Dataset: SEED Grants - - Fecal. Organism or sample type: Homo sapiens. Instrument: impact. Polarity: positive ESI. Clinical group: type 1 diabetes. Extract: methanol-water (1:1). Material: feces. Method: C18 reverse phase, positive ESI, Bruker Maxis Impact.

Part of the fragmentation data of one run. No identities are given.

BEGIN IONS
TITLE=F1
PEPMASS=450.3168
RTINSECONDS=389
83.0881 8
93.0746 9
95.0886 11
109.1053 9
123.0851 8
149.1414 9
155.0208 11
159.1243 8
201.1600 8
249.1254 17
278.2959 100
279.2990 24
296.3089 27
297.3123 9
313.2870 20
333.2111 8
366.2771 17
376.2785 9
387.1694 8
405.1807 21
419.2001 17
432.3067 9
437.2084 12
447.2610 12
447.2966 22
448.2930 11
448.3437 8
450.3136 21
END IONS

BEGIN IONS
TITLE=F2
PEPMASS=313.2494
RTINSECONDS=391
79.0593 1
93.0723 2
95.0898 3
105.0378 46
106.0390 3
109.0696 2
119.0910 2
123.0873 1
133.1059 2
135.1198 2
145.1073 2
147.1225 2
149.0664 100
150.0693 6
154.1324 1
161.0009 2
179.0079 2
197.0215 2
215.0331 3
217.1392 1
223.1251 2
245.0784 2
265.1688 2
283.1779 1
311.2050 2
313.2484 11
END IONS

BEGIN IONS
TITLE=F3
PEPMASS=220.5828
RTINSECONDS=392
56.9690 6
77.0414 6
91.0596 4
95.0530 10
105.0385 81
106.0414 6
117.0057 8
150.9900 4
160.9973 19
176.9860 4
179.0104 35
181.0596 4
183.0020 4
197.0209 68
198.0226 4
215.0328 100
216.0355 8
END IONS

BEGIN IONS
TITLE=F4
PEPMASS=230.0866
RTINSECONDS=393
77.0409 8
95.0519 8
105.0387 74
106.0437 2
117.0058 2
160.9968 21
166.0002 3
179.0098 37
197.0214 72
198.0226 2
215.0325 100
216.0381 2
220.0336 2
END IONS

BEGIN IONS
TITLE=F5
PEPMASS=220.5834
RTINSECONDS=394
77.0422 9
95.0520 17
105.0388 68
128.9920 4
160.9993 23
179.0095 39
180.0131 4
184.0143 5
189.0495 3
197.0218 58
198.0254 6
199.0693 5
215.0323 100
216.0331 5
217.0868 3
END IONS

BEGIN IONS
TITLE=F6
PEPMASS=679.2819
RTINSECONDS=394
335.2037 1
335.2321 2
337.1203 100
338.1235 21
339.1265 3
365.1525 60
366.1560 15
367.1606 2
676.4301 2
676.9373 1
677.4387 2
END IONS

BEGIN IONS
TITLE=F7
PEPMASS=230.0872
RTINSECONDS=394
77.0421 9
93.0731 2
95.0532 13
105.0385 72
106.0402 4
117.0070 3
147.9910 1
160.9986 24
162.0007 2
179.0100 46
180.0137 2
181.0559 2
197.0213 78
198.0250 4
215.0330 100
216.0379 6
END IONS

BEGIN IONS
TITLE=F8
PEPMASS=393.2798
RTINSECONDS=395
81.0727 5
105.0391 40
119.0898 8
121.1060 6
135.0868 6
135.1244 7
149.1057 6
163.0835 10
178.0983 5
179.0120 10
189.0961 5
189.1721 5
197.0214 6
215.0346 18
227.2108 6
247.0978 5
309.1871 7
311.2039 7
327.1987 25
328.1995 5
329.2131 7
335.2069 8
345.2096 53
353.2184 6
355.2342 7
391.2262 10
391.2640 11
393.2792 100
END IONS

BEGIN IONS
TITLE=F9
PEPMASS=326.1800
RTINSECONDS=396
95.0908 8
98.9804 6
105.0374 100
106.0409 6
107.0903 5
109.1093 7
119.0913 6
121.1048 8
147.1261 7
149.0655 6
160.9993 8
163.0818 31
167.0945 6
173.0942 7
179.0131 8
197.0227 24
215.0320 34
223.0874 6
233.0795 7
261.1126 11
275.1351 5
299.1537 6
309.1867 9
END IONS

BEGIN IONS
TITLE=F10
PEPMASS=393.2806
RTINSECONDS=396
93.0753 6
95.0908 7
105.0373 6
107.0904 6
109.1080 9
121.1073 10
165.0967 5
211.0699 5
215.0308 5
237.1229 4
245.0797 4
263.0918 5
309.1923 10
311.2053 4
327.1987 38
337.2262 6
345.2109 75
346.2130 10
353.2215 5
355.2332 7
391.2664 13
391.3024 5
393.2806 100
END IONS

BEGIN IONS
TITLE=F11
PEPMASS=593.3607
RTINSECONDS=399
180.1105 42
181.1138 6
273.1724 1
293.2226 1
299.1536 23
300.1566 7
301.1691 100
302.1724 21
303.1803 4
305.2009 2
466.2538 1
591.4321 4
END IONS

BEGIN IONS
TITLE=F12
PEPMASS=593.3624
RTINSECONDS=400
180.1110 37
181.1142 5
273.1733 1
299.1542 10
300.1575 3
301.1700 100
302.1732 19
303.1810 4
305.2014 2
466.2563 2
591.4352 2
END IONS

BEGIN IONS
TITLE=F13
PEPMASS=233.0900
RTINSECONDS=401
77.0424 6
95.0530 8
105.0389 64
106.0418 7
117.0071 4
147.9909 2
160.9993 20
162.0013 2
163.0849 2
166.0039 2
179.0109 38
180.0137 4
181.0113 1
183.0032 1
183.0413 2
184.0129 2
193.0295 1
197.0224 70
198.0248 5
199.0233 1
201.0165 1
202.0276 1
211.0401 2
215.0337 100
216.0372 10
217.0349 2
229.0504 2
231.1026 1
END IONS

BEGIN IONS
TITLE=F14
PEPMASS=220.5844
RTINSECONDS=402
56.9669 2
77.0418 8
95.0536 12
98.9931 2
105.0400 68
106.0421 4
117.0069 7
150.9938 2
160.9995 22
179.0118 46
180.0114 3
181.0450 3
183.0075 2
183.0430 2
197.0222 70
198.0261 4
199.0751 2
202.0265 3
203.0685 2
211.0398 3
214.9906 2
215.0342 100
215.0713 2
216.0383 8
217.0376 2
217.0849 3
219.0203 2
END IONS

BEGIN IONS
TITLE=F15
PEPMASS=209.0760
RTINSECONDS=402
77.0422 11
91.0601 4
95.0530 21
105.0393 100
105.0761 5
106.0436 6
117.0056 6
128.9908 5
149.0670 13
155.0467 5
161.0005 17
179.0104 34
185.0587 9
189.0521 10
195.0809 5
197.0221 62
199.0715 7
203.0716 9
207.0646 8
END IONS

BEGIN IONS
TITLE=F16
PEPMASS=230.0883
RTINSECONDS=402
56.9685 1
77.0429 7
95.0533 9
105.0393 76
106.0425 3
117.0063 5
131.0081 1
160.9990 18
163.0832 2
166.0042 1
179.0109 43
180.0147 2
184.0133 1
193.0278 2
197.0225 80
198.0263 2
202.0245 1
211.0372 2
215.0340 100
216.0371 4
217.0373 2
217.0874 1
END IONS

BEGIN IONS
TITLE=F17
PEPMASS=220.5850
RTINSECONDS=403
77.0429 9
91.0605 2
95.0535 13
98.9917 2
105.0394 75
106.0421 4
117.0076 6
150.9897 3
161.0008 19
163.0850 2
179.0115 40
180.0161 5
193.0309 2
197.0229 74
198.0242 5
199.0552 2
211.0380 3
214.9893 3
215.0348 100
216.0400 5
217.0346 2
219.0271 2
END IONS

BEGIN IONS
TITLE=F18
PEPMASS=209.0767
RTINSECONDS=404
77.0413 14
95.0533 20
105.0398 100
106.0463 5
110.9818 5
117.0062 5
128.9942 6
149.0686 15
160.9993 19
179.0111 32
183.0431 6
185.0567 4
189.0551 7
197.0228 64
203.0721 7
END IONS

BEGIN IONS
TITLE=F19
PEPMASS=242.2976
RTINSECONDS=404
95.0534 10
105.0392 68
106.0425 9
150.9936 3
160.9994 22
163.0852 5
179.0107 40
180.0145 7
183.0433 4
197.0233 74
198.0265 4
215.0350 100
216.0379 7
217.0384 4
233.0435 4
239.0486 5
242.2972 10
END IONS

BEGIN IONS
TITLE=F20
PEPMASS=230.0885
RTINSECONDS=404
77.0426 5
95.0535 10
105.0396 75
106.0425 3
115.0132 1
117.0075 4
147.9923 1
160.9998 16
163.0848 3
165.0336 1
166.0036 1
179.0116 41
180.0144 2
193.0276 2
197.0230 69
198.0269 3
199.0353 1
202.0247 1
211.0382 2
215.0344 100
216.0374 5
217.0879 1
END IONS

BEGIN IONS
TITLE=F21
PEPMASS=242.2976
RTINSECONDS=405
77.0423 7
95.0538 4
105.0399 83
106.0423 5
150.9939 7
160.9995 19
163.0837 3
179.0113 39
180.0135 5
197.0224 63
198.0259 6
215.0348 100
216.0372 10
233.0477 6
242.2949 18
END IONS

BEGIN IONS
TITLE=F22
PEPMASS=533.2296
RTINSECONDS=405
105.0390 88
106.0426 7
149.0666 4
160.9993 2
163.0845 100
164.0877 11
179.0104 5
197.0228 7
209.0768 4
215.0347 16
240.1072 3
249.1105 3
261.0932 3
295.1011 3
301.1257 31
313.1145 2
319.0669 6
362.1478 68
363.1514 8
381.1214 14
399.1329 56
400.1358 11
503.1651 85
504.1677 24
505.1709 6
521.1763 31
522.1815 11
531.3803 6
END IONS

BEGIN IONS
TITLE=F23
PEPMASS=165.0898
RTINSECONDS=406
77.0425 25
78.0469 1
84.9643 1
95.0541 31
96.0584 2
105.0404 100
106.0437 8
163.0850 2
END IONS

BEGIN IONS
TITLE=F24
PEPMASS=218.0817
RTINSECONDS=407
77.0434 9
105.0395 62
150.9924 6
157.0293 6
160.9979 16
169.0015 8
179.0099 26
184.0140 5
193.0477 5
197.0226 55
198.0273 6
215.0341 100
END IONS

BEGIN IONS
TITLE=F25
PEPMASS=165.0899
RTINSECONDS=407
77.0424 25
78.0467 2
84.9614 1
95.0537 31
96.0565 3
105.0409 100
106.0424 11
163.0830 2
END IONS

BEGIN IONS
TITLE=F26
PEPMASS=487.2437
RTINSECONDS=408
89.0647 24
105.0388 53
163.0846 50
180.1120 52
215.0338 39
229.1453 17
242.0818 18
289.1745 39
301.1710 100
302.1741 16
323.0970 28
337.2264 26
345.1336 37
347.1505 20
363.1403 25
365.1569 23
367.1752 32
399.1334 45
401.1873 83
402.1871 19
419.2006 87
420.2061 18
427.1288 44
437.2112 44
445.1359 17
467.3519 77
468.3539 30
485.3649 57
END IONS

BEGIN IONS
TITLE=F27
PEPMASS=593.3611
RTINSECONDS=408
89.0635 1
124.0831 1
133.0927 2
177.1214 1
180.1111 35
181.1143 4
247.2185 1
273.1730 2
299.1531 1
301.1700 100
302.1734 19
303.1843 9
304.1877 1
305.1998 1
466.2569 5
467.2600 2
END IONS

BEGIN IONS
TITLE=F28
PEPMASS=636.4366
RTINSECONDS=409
87.0484 5
89.0641 24
102.0725 5
121.0704 11
124.0876 8
133.0924 46
144.0847 8
146.1016 5
147.0880 7
155.1077 6
165.0990 9
166.0984 9
177.1213 25
188.1128 5
221.1498 7
247.2188 24
291.2474 17
319.2113 17
337.2222 100
338.2267 17
355.2332 42
356.2384 8
365.1544 13
373.2456 9
407.2235 7
451.2510 9
495.2793 6
633.4500 10
END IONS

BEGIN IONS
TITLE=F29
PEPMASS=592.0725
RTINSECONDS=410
85.1055 1
89.0636 5
121.0699 3
124.0841 2
133.0923 9
144.0842 2
147.0876 1
165.0996 2
166.0982 2
177.1209 5
180.1107 35
181.1141 4
221.1493 1
247.2178 6
273.1734 1
291.2459 3
299.1535 6
301.1694 100
302.1725 17
303.1842 12
304.1876 2
305.1989 1
407.2229 2
451.2531 2
466.2564 6
467.2599 2
495.2794 2
589.4172 2
END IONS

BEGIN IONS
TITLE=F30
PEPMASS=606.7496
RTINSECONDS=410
85.1049 11
87.0477 11
89.0637 59
102.0722 16
121.0705 35
124.0869 15
133.0923 100
144.0841 28
146.1014 11
147.0876 15
155.1074 9
165.0988 16
166.0989 19
175.1056 8
177.1205 56
188.1126 10
221.1496 15
247.2182 53
248.2204 10
291.2467 33
327.2015 8
363.1952 10
365.1541 22
366.1583 8
407.2234 23
451.2514 19
495.2788 18
603.4352 14
END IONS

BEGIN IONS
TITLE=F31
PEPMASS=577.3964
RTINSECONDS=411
85.1048 13
87.0476 11
89.0634 58
102.0721 13
121.0702 41
124.0868 16
133.0920 100
144.0841 24
146.1012 8
147.0876 20
149.1032 11
155.1069 9
165.0987 17
166.0984 16
177.1209 57
188.1125 11
221.1489 15
247.2177 55
248.2196 11
291.2464 36
298.1620 15
363.1964 11
365.1536 19
407.2235 24
451.2511 27
495.2793 21
575.3145 26
575.4025 10
END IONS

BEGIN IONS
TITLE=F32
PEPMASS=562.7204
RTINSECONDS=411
87.0477 9
89.0637 60
102.0728 14
109.1058 10
121.0703 44
124.0864 15
131.0760 9
133.0921 100
144.0847 22
146.1016 9
147.0874 18
149.1030 10
165.0990 22
166.0982 16
177.1214 57
221.1492 12
247.2178 59
248.2210 11
291.2452 42
307.2786 10
363.1943 9
407.2250 29
419.4077 11
449.3864 9
451.2516 30
495.2795 22
543.5009 15
559.4069 10
END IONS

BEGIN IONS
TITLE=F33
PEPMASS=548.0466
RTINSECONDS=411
71.0892 9
80.0584 8
85.1058 13
87.0488 10
89.0639 77
93.0745 9
102.0722 14
121.0706 46
124.0870 14
133.0931 100
134.0967 8
144.0844 25
147.0886 22
149.1035 9
165.0998 22
166.1005 14
177.1218 55
221.1497 14
247.2187 58
248.2242 11
291.2488 34
337.2239 8
363.1961 13
407.2256 28
451.2545 33
495.2831 24
545.3936 40
546.3913 15
END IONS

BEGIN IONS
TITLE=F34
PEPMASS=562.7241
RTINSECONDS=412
87.0478 11
89.0643 59
102.0733 15
109.1072 9
121.0705 41
124.0878 13
133.0928 100
134.0963 8
144.0851 19
147.0879 21
149.1040 15
155.1083 9
165.1000 19
166.0997 14
177.1220 49
221.1520 15
247.2198 65
248.2233 11
291.2484 37
307.2818 10
363.1985 10
405.3930 8
407.2261 24
419.4087 10
451.2536 29
495.2829 19
543.5040 12
559.4100 10
END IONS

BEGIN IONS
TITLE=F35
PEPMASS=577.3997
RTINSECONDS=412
71.0892 8
85.1050 11
87.0479 8
89.0646 64
102.0735 11
121.0715 38
124.0871 15
131.0776 9
133.0930 100
134.0964 9
144.0851 20
146.1018 9
147.0877 16
149.1034 10
165.1002 20
166.1000 18
177.1214 54
221.1511 13
247.2193 54
248.2225 10
291.2477 34
363.1990 10
407.2248 22
451.2553 24
495.2831 18
575.3177 27
575.4133 15
577.4041 8
END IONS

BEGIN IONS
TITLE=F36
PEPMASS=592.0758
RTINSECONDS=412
89.0639 11
102.0730 3
121.0710 7
124.0854 5
133.0931 18
144.0847 5
147.0879 3
165.0995 4
166.0996 3
177.1219 10
180.1116 41
181.1151 4
221.1511 3
247.2199 11
291.2476 7
299.1550 21
300.1590 4
301.1710 100
302.1746 19
303.1863 17
304.1902 4
407.2265 4
451.2554 5
466.2582 8
467.2622 3
495.2823 3
589.4226 7
590.4252 3
END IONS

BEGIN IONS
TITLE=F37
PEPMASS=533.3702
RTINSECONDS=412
85.1056 15
89.0641 71
102.0724 13
121.0710 56
124.0878 14
133.0928 100
144.0852 27
146.1018 9
147.0887 21
149.1037 10
165.0996 21
166.0990 17
177.1214 56
209.1259 9
221.1498 16
247.2193 65
291.2485 35
363.1976 14
407.2260 34
451.2539 39
495.2804 25
496.2866 10
525.3170 10
530.4051 10
531.3796 31
533.3731 14
END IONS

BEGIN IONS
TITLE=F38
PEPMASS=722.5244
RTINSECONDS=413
85.1065 9
87.0497 11
89.0650 58
121.0722 25
124.0886 9
131.0778 8
133.0943 100
134.0977 8
144.0867 19
147.0902 14
155.1095 8
165.1015 16
166.1007 18
175.1080 11
177.1237 52
188.1161 10
210.1322 7
221.1528 19
247.2216 65
248.2248 13
273.2394 8
291.2505 53
292.2541 12
343.2440 7
407.2286 14
451.2582 15
495.2881 11
722.5218 7
END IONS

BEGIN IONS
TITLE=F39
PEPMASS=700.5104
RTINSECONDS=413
85.1066 10
87.0495 10
89.0650 49
121.0720 23
124.0886 7
131.0783 11
133.0943 100
134.0978 7
144.0863 21
147.0896 13
149.1059 8
155.1087 10
165.1018 17
166.1015 15
175.1076 11
177.1233 59
188.1155 10
210.1306 9
221.1523 21
247.2216 72
248.2250 12
273.2390 9
291.2502 58
292.2540 12
363.2001 6
407.2292 16
451.2580 16
495.2866 11
END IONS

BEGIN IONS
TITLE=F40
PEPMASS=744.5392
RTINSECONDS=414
85.1057 7
87.0497 9
89.0650 49
121.0722 17
124.0881 8
131.0783 13
133.0942 100
134.0968 8
144.0863 20
147.0900 14
155.1090 10
165.1012 17
166.1017 18
175.1084 12
177.1234 58
188.1163 12
209.1305 7
210.1309 8
221.1528 20
247.2215 65
248.2248 12
273.2393 8
291.2506 57
292.2534 11
335.2794 7
407.2285 13
451.2589 17
495.2861 11
END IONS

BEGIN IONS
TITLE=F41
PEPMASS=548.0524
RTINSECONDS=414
85.1067 15
87.0490 14
89.0650 65
102.0742 13
121.0719 52
124.0884 13
133.0942 100
135.0881 10
144.0866 22
146.1029 8
147.0889 21
149.1046 11
165.1013 25
166.1006 17
177.1232 61
188.1153 9
221.1509 10
247.2218 70
248.2251 15
291.2511 39
292.2527 8
337.2271 9
363.2022 12
407.2292 29
451.2592 25
495.2874 25
545.3983 59
546.4014 25
END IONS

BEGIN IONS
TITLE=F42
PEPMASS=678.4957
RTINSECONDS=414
85.1058 9
87.0487 10
89.0649 55
121.0719 23
124.0882 8
131.0779 10
133.0943 100
134.0970 7
144.0866 27
147.0897 18
149.1056 8
165.1014 19
166.1013 19
175.1076 12
177.1236 57
188.1157 10
221.1529 16
247.2209 71
248.2251 12
273.2393 8
291.2507 55
292.2529 11
337.1269 14
365.1599 32
407.2303 15
451.2574 22
495.2878 15
678.4879 8
END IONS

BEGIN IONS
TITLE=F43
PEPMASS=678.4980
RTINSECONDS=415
85.1068 12
87.0498 15
89.0654 62
102.0741 9
121.0725 25
124.0888 8
131.0792 9
133.0947 100
144.0869 22
147.0901 17
149.1057 11
155.1098 8
165.1013 19
166.1020 16
175.1082 10
177.1243 57
209.1314 8
221.1532 17
247.2219 77
248.2260 12
273.2393 9
291.2516 53
292.2544 13
337.1268 14
365.1607 29
407.2307 17
451.2577 17
495.2883 16
END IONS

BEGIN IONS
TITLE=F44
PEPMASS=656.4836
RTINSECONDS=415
85.1069 10
87.0497 9
89.0652 49
121.0726 26
124.0889 9
131.0784 9
133.0948 100
134.0980 9
144.0868 20
147.0902 17
155.1106 8
165.1024 21
166.1023 18
175.1083 9
177.1241 53
188.1154 10
210.1331 8
221.1527 19
245.2432 9
247.2223 70
248.2264 15
263.2542 10
291.2512 53
292.2559 11
407.2319 18
451.2600 18
451.3011 9
495.2906 12
END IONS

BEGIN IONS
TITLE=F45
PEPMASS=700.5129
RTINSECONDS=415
85.1068 9
87.0500 10
89.0655 52
102.0747 7
121.0722 25
124.0895 9
131.0789 10
133.0947 100
144.0871 26
147.0897 15
149.1062 9
155.1099 10
165.1020 19
166.1019 19
175.1088 10
177.1240 58
188.1168 10
209.1315 7
210.1321 7
221.1534 20
247.2226 67
248.2253 15
291.2510 55
292.2552 12
321.2622 10
407.2303 15
451.2613 20
495.2873 13
END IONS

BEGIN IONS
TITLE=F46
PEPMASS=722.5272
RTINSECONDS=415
85.1068 8
87.0500 10
89.0652 44
121.0724 21
124.0886 8
131.0783 9
133.0946 100
144.0866 20
147.0900 16
149.1060 9
155.1093 8
165.1016 19
166.1018 20
175.1082 11
177.1241 61
188.1165 11
209.1312 8
210.1318 9
221.1530 16
247.2224 66
248.2258 13
291.2516 55
292.2546 13
407.2307 16
423.2285 17
451.2599 17
495.2905 10
722.5210 10
END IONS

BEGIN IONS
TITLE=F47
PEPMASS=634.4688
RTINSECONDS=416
85.1065 12
89.0656 55
121.0726 31
124.0893 9
133.0947 100
144.0864 21
147.0903 16
149.1066 9
155.1100 9
163.1232 8
165.1019 18
166.1019 21
175.1079 9
177.1245 50
188.1160 9
209.1317 7
221.1535 16
247.2224 69
248.2253 14
291.2526 45
292.2548 11
337.1274 13
337.2272 16
363.2019 8
407.2319 18
451.2596 17
495.2882 13
634.4636 10
END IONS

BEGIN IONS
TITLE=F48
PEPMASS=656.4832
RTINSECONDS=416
85.1063 11
87.0491 12
89.0652 63
102.0740 7
121.0725 26
124.0888 7
131.0785 9
133.0948 100
144.0867 20
147.0900 18
149.1058 9
155.1102 9
165.1017 17
166.1016 19
175.1081 9
177.1239 51
188.1169 9
209.1319 7
221.1529 18
247.2219 72
248.2251 12
291.2512 49
292.2549 10
363.2030 7
407.2307 17
451.2597 18
451.3018 9
495.2886 15
END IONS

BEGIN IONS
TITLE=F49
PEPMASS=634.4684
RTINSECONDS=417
85.1068 8
87.0489 8
89.0652 56
121.0724 32
124.0889 8
131.0798 8
133.0945 100
144.0869 22
147.0901 18
149.1069 11
155.1095 8
165.1019 20
166.1017 21
175.1093 10
177.1242 52
188.1156 11
221.1536 18
247.2222 74
248.2250 14
273.2390 8
291.2513 52
292.2546 13
337.1273 12
337.2262 11
407.2305 19
451.2605 22
495.2884 15
634.4628 11
END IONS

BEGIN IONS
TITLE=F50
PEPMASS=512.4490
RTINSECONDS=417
71.0903 8
85.1071 14
89.0654 56
90.0690 5
97.1077 7
99.1214 4
111.1243 9
113.1395 5
117.0984 5
133.0944 100
134.0976 7
177.1236 49
178.1274 7
213.2369 4
221.1519 8
239.1642 6
241.2350 5
247.2218 4
257.2662 5
283.1951 6
301.2925 6
327.2223 33
328.2270 4
339.3104 8
495.4206 30
496.4239 8
509.3514 8
510.3760 5
END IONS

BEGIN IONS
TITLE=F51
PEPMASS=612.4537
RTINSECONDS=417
85.1067 10
87.0494 9
89.0651 55
102.0735 8
121.0725 33
124.0886 8
131.0796 9
133.0946 100
144.0863 22
147.0907 19
149.1055 11
155.1109 10
165.1018 20
166.1016 17
175.1080 9
177.1243 51
188.1159 8
209.1317 10
221.1534 18
247.2221 71
248.2251 11
291.2513 52
292.2550 10
319.2450 11
363.2032 8
407.2290 22
451.2599 21
495.2896 13
END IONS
